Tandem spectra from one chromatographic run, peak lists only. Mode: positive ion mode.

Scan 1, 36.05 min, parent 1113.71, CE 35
377.39:315 512.18:353 726.52:420 743.78:579 857.88:370 1012.34:735 1022.24:571 1052.29:233 1077.74:999 1095.05:613

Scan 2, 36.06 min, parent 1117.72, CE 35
657.11:412 783.97:940 805.74:791 875.85:571 902.77:656 979.64:575 981.70:872 1036.57:999 1039.70:475 1083.12:590

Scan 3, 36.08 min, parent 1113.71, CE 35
597.20:314 759.24:424 760.30:579 761.32:301 776.54:294 778.18:462 961.48:359 962.29:748 963.22:999 964.30:680

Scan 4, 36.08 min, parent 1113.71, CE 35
420.70:800 624.70:238 788.58:735 796.29:508 906.49:999 963.72:354 966.67:599 1014.71:419 1055.64:321 1095.74:549

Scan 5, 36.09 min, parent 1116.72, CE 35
448.32:268 612.85:330 759.45:605 760.25:548 761.18:775 778.57:357 963.43:999 964.30:659 965.41:358 1013.89:304

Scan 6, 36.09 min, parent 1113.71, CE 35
505.33:353 515.32:488 725.80:999 726.72:606 750.23:765 805.09:192 805.82:898

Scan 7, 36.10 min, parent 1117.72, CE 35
439.19:613 442.17:481 443.52:659 502.21:385 729.57:594 761.73:429 799.63:503 950.39:640 969.87:386 1090.93:999

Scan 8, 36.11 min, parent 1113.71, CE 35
611.53:220 759.22:377 760.27:375 761.31:252 777.13:240 778.11:247 961.37:275 962.29:728 963.28:999 964.25:454

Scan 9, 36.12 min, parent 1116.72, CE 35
596.97:237 598.18:321 612.59:227 613.86:205 760.32:391 762.35:355 779.21:246 963.11:999 964.32:434 965.35:407

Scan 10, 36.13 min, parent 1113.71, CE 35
337.45:218 339.47:122 513.25:822 516.36:999 701.83:86 802.67:407 1014.88:463

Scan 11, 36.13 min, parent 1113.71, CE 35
377.24:651 422.47:173 494.35:868 519.78:706 522.51:315 966.58:910 1057.12:999

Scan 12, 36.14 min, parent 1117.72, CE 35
425.28:677 454.28:676 459.42:497 502.37:182 521.01:392 541.22:187 625.74:516 1013.56:703 1014.56:999 1099.85:681

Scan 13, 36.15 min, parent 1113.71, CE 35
597.08:224 759.31:319 760.23:391 761.27:273 777.07:251 778.09:236 961.40:450 962.29:594 963.23:999 964.25:570

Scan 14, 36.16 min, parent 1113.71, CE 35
472.44:195 513.29:415 514.43:188 617.77:999 681.41:141 754.81:186 806.64:256

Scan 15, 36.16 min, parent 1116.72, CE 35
515.33:161 615.58:159 617.05:206 759.97:306 761.35:277 766.67:187 779.41:211 963.15:788 964.10:999 965.20:165

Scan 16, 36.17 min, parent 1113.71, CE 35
453.47:159 479.59:200 489.29:256 517.64:269 966.76:516 981.12:999 987.87:425 1051.67:856

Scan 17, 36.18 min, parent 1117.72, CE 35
367.27:414 444.11:513 455.48:414 502.17:548 507.35:342 966.43:999 968.02:478 969.74:683 1063.67:682 1099.53:522

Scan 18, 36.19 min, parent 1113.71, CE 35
597.13:247 759.24:449 760.30:447 761.36:321 777.08:348 778.13:224 961.16:272 962.19:879 963.23:999 964.28:510

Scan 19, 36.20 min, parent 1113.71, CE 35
514.58:447 976.65:999 1096.87:609

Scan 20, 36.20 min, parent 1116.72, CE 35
448.49:299 522.61:299 759.72:344 760.86:636 850.33:430 949.20:241 950.20:243 963.34:999 964.36:826 965.37:278

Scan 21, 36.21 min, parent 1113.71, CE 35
520.37:280 638.76:247 725.57:254 744.38:368 787.70:159 805.68:999 963.54:291 1051.27:165

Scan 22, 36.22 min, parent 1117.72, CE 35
340.42:608 436.20:213 494.21:418 500.34:483 516.26:281 517.27:358 871.31:604 949.75:221 1014.61:999 1056.52:376

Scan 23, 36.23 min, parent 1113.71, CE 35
597.15:278 759.21:437 760.26:500 761.25:277 777.22:280 779.15:234 961.31:293 962.33:887 963.22:999 964.27:637

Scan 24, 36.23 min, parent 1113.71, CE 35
342.31:807 398.22:868 507.26:292 508.15:691 517.30:999 745.31:499 864.68:460 966.36:521

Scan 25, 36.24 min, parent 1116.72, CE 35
447.53:360 448.38:420 521.28:479 598.11:449 616.40:402 760.59:999 964.38:899 965.46:778 966.51:303 1074.14:301

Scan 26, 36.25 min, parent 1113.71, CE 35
336.18:104 457.48:283 630.36:684 723.11:735 800.36:270 802.38:390 966.25:754 967.66:999 1096.51:368

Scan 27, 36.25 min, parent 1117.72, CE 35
471.25:329 501.26:254 524.37:999 595.38:303 766.41:454 949.72:484 982.84:733 1013.78:186 1014.73:315 1100.00:295

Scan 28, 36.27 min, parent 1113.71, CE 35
758.38:206 759.33:319 760.23:374 761.28:354 777.19:273 778.33:273 961.23:275 962.28:866 963.30:999 964.29:431

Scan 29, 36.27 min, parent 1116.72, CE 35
595.76:342 597.03:859 598.19:424 611.53:323 612.95:377 761.27:680 779.26:391 947.40:373 963.26:610 964.28:999

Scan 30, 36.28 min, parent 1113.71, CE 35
383.49:402 432.63:568 451.70:418 518.42:385 699.89:323 743.76:456 843.73:677 965.51:410 968.64:999 1066.76:459

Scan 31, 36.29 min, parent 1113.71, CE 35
347.44:146 518.05:137 931.74:999 949.06:890 966.62:539

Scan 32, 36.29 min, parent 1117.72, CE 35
337.03:478 411.27:477 443.71:549 454.50:518 749.61:508 763.29:623 979.85:522 1015.98:999 1073.08:728 1098.46:736

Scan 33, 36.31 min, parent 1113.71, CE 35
597.16:254 759.26:353 760.28:453 761.32:317 777.01:230 778.15:290 961.14:225 962.20:825 963.24:999 964.26:624

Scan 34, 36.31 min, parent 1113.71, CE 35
433.23:327 452.07:239 460.15:371 630.63:828 806.86:406 883.58:252 884.52:228 889.31:999 907.57:287 1014.75:390

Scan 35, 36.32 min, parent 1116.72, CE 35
413.57:418 581.26:402 597.06:437 611.65:571 760.49:999 801.48:616 963.99:599 964.94:755 1042.06:422 1052.70:464

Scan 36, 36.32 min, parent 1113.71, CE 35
498.19:519 505.27:454 519.32:320 703.31:422 725.50:999 743.58:454 805.61:523 957.53:342 966.47:310 1051.33:665

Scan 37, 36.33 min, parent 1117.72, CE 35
334.20:542 614.84:999 764.55:532 819.79:423 847.10:596 871.56:719 945.80:574 949.71:486 965.35:621 1019.92:886

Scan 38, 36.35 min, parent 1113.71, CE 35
597.23:263 759.23:320 760.27:465 761.31:289 777.18:232 778.22:213 961.18:232 962.25:726 963.29:999 964.32:501

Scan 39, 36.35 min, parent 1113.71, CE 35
404.49:318 476.40:334 514.34:232 630.37:714 744.77:380 801.77:818 952.63:999 1052.32:377 1053.34:357 1096.82:333

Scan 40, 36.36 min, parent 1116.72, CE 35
504.32:352 612.92:777 726.72:443 760.59:747 763.19:351 844.36:362 947.54:999 963.26:479 1002.77:342 1055.41:444

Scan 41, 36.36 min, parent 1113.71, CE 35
495.76:507 524.45:406 611.46:368 805.36:728 822.42:699 903.41:999 937.77:516 951.50:441 967.26:599 1039.91:598

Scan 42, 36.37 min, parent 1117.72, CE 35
384.37:670 410.35:743 516.27:668 522.60:801 715.82:355 747.71:438 766.27:379 797.23:532 974.47:999 1085.47:404

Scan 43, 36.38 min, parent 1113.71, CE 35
759.27:428 760.28:430 761.29:243 777.10:245 778.12:266 779.21:188 961.47:395 962.33:785 963.26:999 964.24:552

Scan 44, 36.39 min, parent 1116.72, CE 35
423.63:491 760.26:826 778.48:653 794.52:641 940.31:476 964.16:999 965.22:658 984.62:477 1033.81:526 1072.59:582

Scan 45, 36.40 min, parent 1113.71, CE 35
501.26:559 522.32:500 681.64:889 788.29:623 796.68:999 806.51:326 891.34:290 966.74:587 1033.32:420 1064.80:333

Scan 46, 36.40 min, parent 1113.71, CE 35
430.77:849 514.37:808 805.51:999 933.59:359 937.42:367 967.14:438 1006.66:433 1033.65:505 1040.03:496 1095.05:436

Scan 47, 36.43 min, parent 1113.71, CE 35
525.27:542 597.92:688 703.53:846 856.70:468 858.73:999 999.82:686 1002.77:746 1023.44:338 1059.54:818 1070.52:323

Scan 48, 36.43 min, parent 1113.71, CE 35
433.27:682 616.29:713 744.35:413 806.64:553 928.09:578 944.53:694 1052.41:999 1069.21:499 1069.96:419 1093.57:445

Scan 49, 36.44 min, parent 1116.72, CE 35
455.53:950 518.44:999 574.44:584 725.46:605 757.77:646 787.54:861 837.49:732 1009.70:658 1070.20:531 1083.56:517

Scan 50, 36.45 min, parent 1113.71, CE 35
447.32:999 538.90:316 787.27:321 795.39:265 797.52:329 805.51:455 1028.52:405 1045.41:418 1063.65:460 1068.80:481

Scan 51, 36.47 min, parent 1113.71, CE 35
433.25:703 707.43:578 726.36:431 781.21:631 782.19:354 802.86:684 995.66:935 1036.12:554 1037.54:862 1097.16:999

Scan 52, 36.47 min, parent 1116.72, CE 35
508.99:652 514.30:546 933.64:564 941.66:847 948.38:999 961.58:899 969.99:460 1023.64:880 1054.59:628 1068.57:829

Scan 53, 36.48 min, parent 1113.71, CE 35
438.35:660 501.25:999 661.64:748 720.61:817 928.27:635 966.58:566 1055.60:806 1067.89:997 1068.58:729 1096.83:860

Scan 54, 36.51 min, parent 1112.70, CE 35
512.46:308 624.02:230 759.31:233 789.49:236 806.01:297 900.58:308 906.98:229 951.48:284 984.36:361 1029.55:999

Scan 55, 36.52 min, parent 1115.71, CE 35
647.77:767 758.47:450 760.33:778 798.19:426 815.43:511 834.01:657 903.55:492 1011.58:999 1025.96:497 1070.29:496

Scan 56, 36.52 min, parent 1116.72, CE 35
625.48:568 630.51:698 768.20:570 780.56:450 923.99:450 949.75:759 1031.13:999 1069.54:525 1084.40:812 1098.84:640

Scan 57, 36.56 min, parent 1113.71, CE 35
439.09:505 911.79:445 926.74:364 947.90:999 966.83:258 974.30:506 1004.74:220 1030.15:280 1052.41:451 1070.70:249

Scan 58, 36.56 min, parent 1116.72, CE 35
432.62:264 703.64:302 779.98:431 782.70:259 1031.26:999 1054.90:343 1071.86:379 1096.02:627 1098.34:736 1105.53:583

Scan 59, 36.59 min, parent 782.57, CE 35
502.41:124 520.49:156 598.50:157 697.47:65 721.62:233 722.50:999 723.47:453 735.77:79 764.42:101 765.11:66

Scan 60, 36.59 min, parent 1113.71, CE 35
509.93:189 563.26:359 711.35:520 780.75:351 874.07:233 904.24:175 938.80:205 1030.62:999 1070.75:327 1097.80:972

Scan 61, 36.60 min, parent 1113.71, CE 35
457.97:567 508.13:436 629.17:525 901.51:353 912.40:329 968.16:383 968.80:571 1029.21:412 1054.07:360 1069.53:999

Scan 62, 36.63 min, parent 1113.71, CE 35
647.54:579 747.39:999 930.91:663 989.02:643 1024.15:588 1030.55:809 1070.47:616 1071.07:470 1072.02:502 1097.96:738

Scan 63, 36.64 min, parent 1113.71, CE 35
585.31:578 721.90:299 821.54:283 874.63:591 964.88:333 1029.49:999 1068.03:331 1069.47:428 1070.25:475 1095.64:856

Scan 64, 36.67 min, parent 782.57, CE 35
502.41:197 520.45:120 597.79:33 598.55:133 599.57:37 721.68:273 722.51:999 723.41:376 764.74:85

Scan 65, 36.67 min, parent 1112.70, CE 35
725.53:292 775.44:364 777.37:399 812.89:302 1007.28:313 1032.18:408 1040.71:358 1069.42:937 1070.20:839 1096.61:999

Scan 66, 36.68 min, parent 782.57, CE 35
475.05:304 502.75:298 593.32:420 600.75:372 654.92:453 657.46:304 705.07:337 723.42:615 724.38:999 765.25:757

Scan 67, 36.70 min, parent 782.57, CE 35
502.57:97 520.32:110 597.60:48 598.41:81 599.65:68 721.80:195 722.50:999 723.50:463 763.88:73 764.67:36

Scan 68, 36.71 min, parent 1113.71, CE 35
722.48:588 817.26:527 859.97:532 943.57:693 962.99:496 980.66:512 987.27:963 1014.27:744 1071.83:999 1081.91:843

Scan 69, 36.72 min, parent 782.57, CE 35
437.50:694 450.65:490 453.37:543 503.48:988 698.63:691 709.44:496 724.03:740 724.66:999 765.13:845 765.87:468

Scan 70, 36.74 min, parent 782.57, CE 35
502.56:98 520.58:47 598.37:59 599.55:72 721.49:142 722.45:999 723.46:310 736.40:31

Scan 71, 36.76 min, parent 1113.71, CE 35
481.43:368 513.44:298 790.79:342 813.61:424 945.16:999 968.78:342 997.63:296 1002.73:419 1023.15:326 1069.08:469

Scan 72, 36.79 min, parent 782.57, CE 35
502.48:67 520.27:39 520.88:31 598.51:134 599.62:83 691.26:42 721.39:94 722.45:999 723.47:297 764.53:96

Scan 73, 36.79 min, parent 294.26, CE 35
249.09:999

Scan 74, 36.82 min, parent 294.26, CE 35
249.10:999

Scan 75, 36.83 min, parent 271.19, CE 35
225.08:207 229.09:212 230.19:199 231.18:124 235.26:148 243.17:144 253.24:999 254.22:132 256.48:182 271.19:315

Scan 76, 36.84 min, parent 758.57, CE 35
315.46:401 406.63:350 478.39:738 496.47:784 502.66:999 521.37:342 599.60:563 704.58:354 722.25:380 740.41:370

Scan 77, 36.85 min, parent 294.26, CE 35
173.08:33 249.09:999

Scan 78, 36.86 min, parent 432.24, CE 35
263.17:35 267.07:44 281.24:90 369.16:71 387.14:999

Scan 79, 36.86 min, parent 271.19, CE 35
171.27:52 225.23:92 229.22:97 230.03:127 231.31:67 235.33:96 243.25:125 253.18:999 254.40:64 271.28:189

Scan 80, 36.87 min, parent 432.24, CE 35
267.05:44 281.11:99 369.25:56 387.15:999 388.16:131

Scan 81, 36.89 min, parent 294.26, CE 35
249.12:999

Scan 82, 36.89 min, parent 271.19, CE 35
197.21:83 225.25:139 229.23:256 230.24:152 231.13:98 235.33:147 252.54:96 253.22:999 254.21:145 271.20:180

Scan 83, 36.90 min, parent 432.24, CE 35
267.00:44 281.08:92 369.20:63 387.13:999 388.21:150

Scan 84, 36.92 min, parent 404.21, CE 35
387.06:999

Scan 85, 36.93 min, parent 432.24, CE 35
263.11:38 267.11:50 281.09:102 369.24:57 387.16:999 388.23:154

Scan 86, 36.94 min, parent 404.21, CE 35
387.09:999

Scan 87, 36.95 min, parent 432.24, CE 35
268.17:31 281.14:61 282.19:59 370.30:65 387.34:339 388.30:999

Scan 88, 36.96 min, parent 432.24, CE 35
263.18:31 267.13:51 281.08:99 369.23:70 387.17:999 388.24:163

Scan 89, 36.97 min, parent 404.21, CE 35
386.50:134 387.10:999

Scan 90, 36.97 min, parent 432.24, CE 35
268.14:37 281.16:50 282.16:76 370.24:79 387.45:317 388.20:999

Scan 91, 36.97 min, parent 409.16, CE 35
289.29:999 290.34:52 296.21:37 348.48:77 379.24:65 390.45:76 391.35:88

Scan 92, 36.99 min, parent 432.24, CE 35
263.14:39 267.05:53 281.12:83 369.20:53 387.17:999 388.21:161

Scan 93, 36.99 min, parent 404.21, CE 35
387.04:999

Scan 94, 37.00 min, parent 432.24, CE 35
268.15:39 281.15:62 282.20:69 370.33:70 387.36:236 388.14:999

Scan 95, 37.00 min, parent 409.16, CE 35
289.17:999 349.07:60 379.19:119 390.74:41

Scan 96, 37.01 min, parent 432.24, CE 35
267.07:53 281.11:113 369.22:57 387.16:999 388.21:175

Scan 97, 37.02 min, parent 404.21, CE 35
387.10:999

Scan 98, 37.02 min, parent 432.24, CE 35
268.25:35 281.19:50 282.16:66 370.34:72 387.36:239 388.16:999

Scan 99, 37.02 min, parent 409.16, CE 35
288.00:69 289.21:999 363.18:39 379.16:105 390.43:51 391.43:98

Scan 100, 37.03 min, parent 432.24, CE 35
263.12:40 267.10:55 281.09:83 369.22:67 387.12:999 388.23:151

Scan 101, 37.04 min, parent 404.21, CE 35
387.12:999

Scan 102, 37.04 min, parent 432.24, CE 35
267.24:32 281.16:58 282.13:68 370.22:56 387.33:215 388.17:999

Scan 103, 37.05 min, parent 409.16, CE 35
229.09:34 289.12:999 290.19:31 348.21:34 349.13:67 351.25:35 379.23:105 390.66:46 391.45:75

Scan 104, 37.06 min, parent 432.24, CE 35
263.06:49 267.19:54 281.22:84 369.21:69 387.18:999 388.25:167

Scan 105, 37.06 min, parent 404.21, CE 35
387.10:999

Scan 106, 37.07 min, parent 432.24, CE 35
267.21:33 281.12:43 282.23:69 369.78:33 370.39:60 387.44:310 388.19:999

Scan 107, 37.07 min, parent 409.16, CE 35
289.20:999 319.33:37 348.55:141 349.38:43 363.36:47 379.36:110 390.43:125 391.46:102

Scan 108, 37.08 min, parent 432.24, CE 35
263.07:31 267.11:46 281.15:100 369.22:68 387.13:999 388.14:118

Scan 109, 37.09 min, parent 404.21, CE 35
387.10:999

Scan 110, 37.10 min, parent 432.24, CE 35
268.23:32 281.11:51 282.17:83 370.24:85 387.36:212 388.18:999

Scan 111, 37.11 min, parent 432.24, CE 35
263.10:32 267.04:49 281.10:87 369.19:65 387.21:999 388.23:132

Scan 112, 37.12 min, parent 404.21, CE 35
341.29:39 386.49:90 387.12:999

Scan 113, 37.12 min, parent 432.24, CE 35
268.27:32 281.10:53 282.05:78 370.25:74 387.36:254 388.14:999

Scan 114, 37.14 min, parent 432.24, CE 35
267.24:36 281.14:87 369.27:62 387.14:999 388.21:149

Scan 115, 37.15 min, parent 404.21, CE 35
341.25:109 359.16:31 387.09:999

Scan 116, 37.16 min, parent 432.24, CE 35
268.22:39 281.05:52 282.12:65 370.34:65 387.45:221 388.20:999

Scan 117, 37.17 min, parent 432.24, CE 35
263.06:40 267.07:54 281.13:89 369.23:73 387.12:999 388.14:153

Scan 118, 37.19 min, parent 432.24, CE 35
281.13:45 282.15:58 370.29:71 387.47:245 388.19:999

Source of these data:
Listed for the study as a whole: Medicago truncatula, blank sample
Instrument: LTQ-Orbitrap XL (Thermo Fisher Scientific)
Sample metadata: treatment: 13C-labeled; cultivar: Jemalong A17; organism: Medicago truncatula; tissue: shoot
Dataset: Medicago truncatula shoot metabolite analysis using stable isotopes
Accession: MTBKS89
